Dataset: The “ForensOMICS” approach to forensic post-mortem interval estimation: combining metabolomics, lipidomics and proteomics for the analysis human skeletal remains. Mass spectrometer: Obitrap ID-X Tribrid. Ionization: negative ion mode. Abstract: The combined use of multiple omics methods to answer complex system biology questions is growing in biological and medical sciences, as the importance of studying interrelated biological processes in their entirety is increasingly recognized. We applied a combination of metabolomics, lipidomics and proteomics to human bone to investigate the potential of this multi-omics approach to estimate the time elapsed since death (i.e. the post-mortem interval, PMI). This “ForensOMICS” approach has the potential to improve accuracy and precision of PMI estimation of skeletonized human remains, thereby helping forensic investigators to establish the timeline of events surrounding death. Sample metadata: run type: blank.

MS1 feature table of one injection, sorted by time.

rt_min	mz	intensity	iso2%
9.27	846.632	2.3e4	-
9.27	871.632	2.2e4	-
9.27	443.896	2.1e4	-
9.27	823.448	2.0e4	-
9.27	560.806	2.9e4	-
9.28	370.885	2.5e4	-
9.28	908.550	2.4e4	-
9.28	599.327	2.4e4	-
9.28	698.796	2.1e4	-
9.28	710.363	3.1e4	-
9.28	694.783	3.0e4	-
9.28	1061.829	2.5e4	-
9.29	589.899	3.5e4	-
9.29	1119.882	2.3e4	-
9.29	438.872	2.1e4	-
9.29	491.932	2.1e4	-
9.29	678.361	2.1e4	-
9.29	523.235	3.2e4	-
9.29	359.261	2.7e4	-
9.29	857.554	2.5e4	-
9.29	844.413	2.3e4	-
9.30	714.415	3.8e4	-
9.30	685.340	2.3e4	-
9.30	632.347	2.2e4	-
9.30	572.342	2.1e4	-
9.30	997.684	3.0e4	-
9.30	753.407	2.1e4	-
9.31	964.630	2.4e4	-
9.31	590.822	2.0e4	-
9.32	447.217	2.1e4	-
9.32	651.368	2.5e4	-
9.33	598.852	2.1e4	-
9.33	769.511	2.3e4	-
9.34	847.668	2.8e4	-
9.34	1086.745	2.4e4	-
9.34	398.885	2.2e4	-
9.34	380.861	2.1e4	-
9.35	850.815	2.5e4	-
9.35	908.551	2.4e4	-
9.35	370.075	2.2e4	-
